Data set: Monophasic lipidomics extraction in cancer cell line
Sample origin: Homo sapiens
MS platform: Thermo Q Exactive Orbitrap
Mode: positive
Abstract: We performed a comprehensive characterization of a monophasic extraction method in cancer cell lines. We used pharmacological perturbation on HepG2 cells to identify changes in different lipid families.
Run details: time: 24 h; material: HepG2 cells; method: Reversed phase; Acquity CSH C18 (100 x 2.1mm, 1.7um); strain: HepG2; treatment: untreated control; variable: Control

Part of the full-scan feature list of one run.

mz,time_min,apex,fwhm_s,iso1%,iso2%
866.6639,9.96,2.8e6,10,56,18
821.6508,9.96,2.3e6,5,55,15
958.7208,9.96,1.4e6,5,60,-
919.6288,9.96,1.3e6,5,49,14
980.7015,9.96,7.7e5,5,57,-
844.6089,9.96,5.8e5,22,53,-
1039.5890,9.96,3.6e5,5,46,-
806.5655,9.96,3.4e5,8,53,-
1137.5665,9.96,2.9e5,5,62,-
831.6951,9.97,3.3e6,6,54,15
1150.7843,9.97,9.8e5,5,64,25
746.6066,9.97,9.5e5,5,48,-
808.6661,9.97,6.7e5,6,48,17
1172.7663,9.97,6.1e5,5,79,27
818.6426,9.97,5.6e5,5,52,-
941.6116,9.97,4.7e5,5,45,-
813.6849,9.99,4.6e6,8,50,15
1154.7629,9.99,4.2e5,5,59,27
798.6386,9.99,1.9e6,7,-,-
932.7048,9.99,1.7e6,5,58,18
954.6870,9.99,9.1e5,5,60,20
914.5268,9.99,5.0e5,18,-,-
537.4884,9.99,2.4e5,5,38,-
782.6512,10.01,1.3e6,5,45,12
795.6349,10.01,1.3e6,6,46,12
893.6125,10.01,8.5e5,6,57,-
848.6163,10.01,7.2e5,7,54,29
1012.3052,10.01,5.4e5,5,96,95
805.6798,10.01,4.9e5,6,48,-
964.7309,10.01,4.5e5,5,65,-
572.5254,10.01,4.0e5,6,38,-
577.4807,10.01,3.6e5,5,-,-
1124.7707,10.01,3.0e5,5,70,-
986.7103,10.01,2.9e5,5,-,-
915.5939,10.01,2.6e5,5,66,-
679.4325,10.01,2.4e5,8,-,-
828.6480,10.02,5.5e6,6,54,16
1070.7032,10.02,2.8e6,5,64,27
990.7458,10.02,2.6e6,5,60,20
1012.7272,10.02,1.6e6,5,57,18
1114.6680,10.02,1.2e6,5,62,22
1092.6848,10.02,6.9e5,5,62,23
984.2372,10.02,5.8e5,4,98,80
972.7360,10.02,5.3e5,5,50,-
1160.3384,10.02,4.3e5,5,83,87
648.6299,10.02,2.9e5,4,-,-
1174.3378,10.04,4.3e6,5,98,69
772.6226,10.04,4.2e6,6,-,-
1173.3372,10.04,3.6e6,5,-,-
734.5705,10.04,2.1e6,8,50,11
1188.3551,10.04,1.1e6,5,100,74
354.2856,10.04,1.0e6,229,-,-
1187.3512,10.04,8.1e5,5,-,-
1149.1918,10.04,4.3e5,4,-,-
756.5533,10.04,4.3e5,7,39,-
1111.2937,10.04,3.7e5,4,87,70
1168.2534,10.04,3.0e5,4,70,52
335.9926,10.04,2.5e5,28,-,-
822.6385,10.06,1.1e6,5,55,-
1072.3079,10.06,5.0e5,5,93,89
1147.4365,10.06,2.9e5,4,-,-
381.2836,10.06,2.4e5,39,-,-
804.5915,10.07,3.9e6,4,48,16
598.5416,10.07,2.4e6,6,40,8
825.6856,10.07,2.4e6,7,56,16
798.6020,10.07,2.4e6,8,48,-
580.5674,10.07,1.7e6,5,40,8
603.4969,10.07,1.6e6,6,39,10
812.6626,10.07,1.2e6,5,-,-
834.6441,10.07,8.3e5,5,49,16
562.5570,10.07,7.2e5,5,36,-
563.5045,10.07,6.7e5,6,45,-
826.5730,10.07,6.6e5,5,61,20
820.5822,10.07,5.0e5,7,59,-
619.4707,10.07,2.8e5,5,-,-
650.6092,10.07,2.7e5,5,49,-
748.6230,10.08,1.7e6,6,46,12
667.5290,10.08,6.1e5,8,51,-
794.6511,10.08,3.8e5,5,36,-
667.6724,10.08,2.5e5,6,-,-
829.6817,10.10,3.2e6,5,58,-
982.2590,10.10,7.1e5,5,94,88
655.6728,10.10,1.8e6,5,44,10
662.5733,10.10,1.6e6,9,48,-
590.5494,10.10,8.7e5,4,37,-
669.6884,10.10,7.5e5,5,46,-
652.6734,10.10,5.7e5,6,48,-
565.5682,10.10,4.7e5,8,37,-
786.6482,10.10,4.2e5,6,-,-
666.6884,10.10,3.7e5,6,42,-
430.8627,10.10,3.5e5,25,-,-
550.5544,10.10,2.8e5,5,-,-
808.6285,10.10,2.6e5,5,50,-
780.5940,10.10,2.5e5,6,-,-
754.5765,10.11,2.1e6,5,45,11
810.6024,10.11,8.5e5,5,49,-
594.5836,10.11,8.1e5,6,41,-
782.5696,10.11,4.3e5,18,-,-
776.5583,10.11,3.9e5,5,54,-
790.6335,10.13,2.1e6,8,48,15
